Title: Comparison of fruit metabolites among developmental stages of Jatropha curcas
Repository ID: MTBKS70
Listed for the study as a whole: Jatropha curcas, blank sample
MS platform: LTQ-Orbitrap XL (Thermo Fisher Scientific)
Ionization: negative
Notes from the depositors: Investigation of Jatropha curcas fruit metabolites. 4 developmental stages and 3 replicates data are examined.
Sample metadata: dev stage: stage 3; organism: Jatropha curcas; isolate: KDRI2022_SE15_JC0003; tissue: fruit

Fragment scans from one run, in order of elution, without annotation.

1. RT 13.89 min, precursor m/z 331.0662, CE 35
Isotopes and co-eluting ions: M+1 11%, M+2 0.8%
strong (>30%): 271.014 241.006
medium (5-30%): 169.025 313.031
weak (<5%): 211.071

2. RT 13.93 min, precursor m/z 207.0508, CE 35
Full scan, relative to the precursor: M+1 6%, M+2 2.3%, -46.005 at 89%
strong (>30%): 160.991
medium (5-30%): 173.072 74.073
weak (<5%): 163.098 189.052

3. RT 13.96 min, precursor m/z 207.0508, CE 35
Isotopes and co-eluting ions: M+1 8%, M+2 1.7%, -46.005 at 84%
strong (>30%): 161.018
medium (5-30%): 173.093 73.956
weak (<5%): 162.951 189.056

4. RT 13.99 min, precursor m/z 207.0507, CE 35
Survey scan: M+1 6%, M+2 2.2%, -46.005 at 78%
strong (>30%): 161.009
medium (5-30%): 173.120 74.091
weak (<5%): 163.032 189.080

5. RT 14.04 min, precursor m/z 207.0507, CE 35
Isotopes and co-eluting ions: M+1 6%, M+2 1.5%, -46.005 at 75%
strong (>30%): 161.078
medium (5-30%): 173.021 74.056
weak (<5%): 163.061 189.087

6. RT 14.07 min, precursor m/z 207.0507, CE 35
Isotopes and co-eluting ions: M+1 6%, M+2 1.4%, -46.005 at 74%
strong (>30%): 161.071
medium (5-30%): 173.105 74.043
weak (<5%): 162.969 189.060

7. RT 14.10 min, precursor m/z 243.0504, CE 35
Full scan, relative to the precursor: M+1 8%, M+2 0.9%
strong (>30%): 87.049 111.013
weak (<5%): 154.959

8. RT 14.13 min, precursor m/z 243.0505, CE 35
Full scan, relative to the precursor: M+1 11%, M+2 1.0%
strong (>30%): 86.986 111.067
medium (5-30%): 154.946

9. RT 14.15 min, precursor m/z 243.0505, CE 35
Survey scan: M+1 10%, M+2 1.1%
strong (>30%): 86.952 111.053
weak (<5%): 155.082

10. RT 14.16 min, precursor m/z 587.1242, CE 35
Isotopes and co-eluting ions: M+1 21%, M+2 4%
strong (>30%): 343.036

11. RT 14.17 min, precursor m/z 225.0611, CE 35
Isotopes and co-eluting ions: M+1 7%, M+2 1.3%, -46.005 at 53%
strong (>30%): 178.973

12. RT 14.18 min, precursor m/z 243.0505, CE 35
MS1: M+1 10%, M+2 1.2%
strong (>30%): 87.058 111.063
weak (<5%): 155.104

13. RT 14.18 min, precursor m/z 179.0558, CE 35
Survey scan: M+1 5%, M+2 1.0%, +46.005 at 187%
strong (>30%): 143.096 161.035 88.965 118.995
medium (5-30%): 130.972 87.069 149.003 113.055 101.016 71.054 124.908 134.962 106.952
weak (<5%): 96.901 117.079 59.064

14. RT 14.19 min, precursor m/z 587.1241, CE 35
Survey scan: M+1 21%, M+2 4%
strong (>30%): 343.020

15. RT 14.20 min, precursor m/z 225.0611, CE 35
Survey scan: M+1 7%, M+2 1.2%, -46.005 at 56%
strong (>30%): 179.047

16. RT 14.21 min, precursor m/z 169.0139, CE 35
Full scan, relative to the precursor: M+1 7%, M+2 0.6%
strong (>30%): 125.015

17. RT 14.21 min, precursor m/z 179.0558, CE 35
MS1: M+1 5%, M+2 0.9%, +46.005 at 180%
strong (>30%): 143.064 161.122 88.948 118.979
medium (5-30%): 130.938 112.988 87.032 149.068 101.097 135.137 71.053 125.040
weak (<5%): 107.099 59.051 159.116

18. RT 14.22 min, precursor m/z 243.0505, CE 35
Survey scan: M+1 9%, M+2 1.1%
strong (>30%): 86.990 110.986
medium (5-30%): 155.060
weak (<5%): 200.108

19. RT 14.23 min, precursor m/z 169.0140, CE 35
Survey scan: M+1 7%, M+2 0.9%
strong (>30%): 125.014

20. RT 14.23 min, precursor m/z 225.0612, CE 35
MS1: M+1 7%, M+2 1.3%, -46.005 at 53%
strong (>30%): 179.024

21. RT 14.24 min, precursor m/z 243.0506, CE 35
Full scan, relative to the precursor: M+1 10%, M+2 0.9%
strong (>30%): 86.986 111.023
weak (<5%): 155.130 168.936

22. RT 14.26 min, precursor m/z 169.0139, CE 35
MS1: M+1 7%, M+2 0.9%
strong (>30%): 125.055

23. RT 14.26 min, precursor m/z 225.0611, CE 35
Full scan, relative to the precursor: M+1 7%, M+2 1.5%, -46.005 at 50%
strong (>30%): 178.976

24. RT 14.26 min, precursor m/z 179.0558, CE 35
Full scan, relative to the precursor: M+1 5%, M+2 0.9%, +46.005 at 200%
strong (>30%): 160.929 89.064 143.130 119.018 130.974
medium (5-30%): 113.123 87.000 101.074 149.026 71.034 125.155
weak (<5%): 159.040 115.021 117.003 135.110

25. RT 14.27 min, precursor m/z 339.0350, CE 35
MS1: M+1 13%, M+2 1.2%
strong (>30%): 169.001

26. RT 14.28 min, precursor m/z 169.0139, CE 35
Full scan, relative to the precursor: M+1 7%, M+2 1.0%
strong (>30%): 125.029

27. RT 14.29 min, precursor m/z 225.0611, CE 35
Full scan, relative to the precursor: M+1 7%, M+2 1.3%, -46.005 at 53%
strong (>30%): 179.057
medium (5-30%): 178.430

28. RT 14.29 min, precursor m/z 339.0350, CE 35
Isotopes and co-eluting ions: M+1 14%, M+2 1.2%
strong (>30%): 168.996

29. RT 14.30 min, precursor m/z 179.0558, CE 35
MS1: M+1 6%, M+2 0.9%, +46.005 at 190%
strong (>30%): 160.968 142.999 89.092 119.033
medium (5-30%): 130.911 113.098 87.065 149.099 71.079 101.049
weak (<5%): 125.126 134.964 117.053

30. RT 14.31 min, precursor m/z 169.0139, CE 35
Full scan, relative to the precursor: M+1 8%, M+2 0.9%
strong (>30%): 125.010

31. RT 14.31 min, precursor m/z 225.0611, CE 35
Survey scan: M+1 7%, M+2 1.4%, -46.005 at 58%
strong (>30%): 178.971

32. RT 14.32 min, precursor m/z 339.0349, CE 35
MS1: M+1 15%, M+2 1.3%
strong (>30%): 169.012

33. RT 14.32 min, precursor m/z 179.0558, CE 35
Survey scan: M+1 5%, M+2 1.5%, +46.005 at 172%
strong (>30%): 160.954 143.010 88.960 119.098
medium (5-30%): 113.077 130.991 87.011 149.014 101.078
weak (<5%): 125.030 159.118 117.068 59.028 135.056

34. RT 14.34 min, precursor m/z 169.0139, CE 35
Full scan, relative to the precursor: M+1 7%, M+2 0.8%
strong (>30%): 125.003

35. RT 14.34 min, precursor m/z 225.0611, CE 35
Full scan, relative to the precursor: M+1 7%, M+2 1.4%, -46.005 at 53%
strong (>30%): 178.989

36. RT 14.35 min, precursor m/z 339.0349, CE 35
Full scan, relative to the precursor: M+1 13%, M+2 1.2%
strong (>30%): 168.996

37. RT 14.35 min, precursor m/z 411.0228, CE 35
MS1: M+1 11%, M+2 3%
strong (>30%): 241.005
medium (5-30%): 169.013 330.996
weak (<5%): 367.077

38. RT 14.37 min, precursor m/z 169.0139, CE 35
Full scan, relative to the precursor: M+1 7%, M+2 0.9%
strong (>30%): 125.041

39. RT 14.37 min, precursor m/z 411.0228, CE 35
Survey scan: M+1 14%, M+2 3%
strong (>30%): 241.008
medium (5-30%): 169.001 331.084
weak (<5%): 367.005 393.059

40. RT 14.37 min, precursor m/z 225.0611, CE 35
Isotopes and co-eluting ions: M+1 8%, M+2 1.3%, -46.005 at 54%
strong (>30%): 178.992
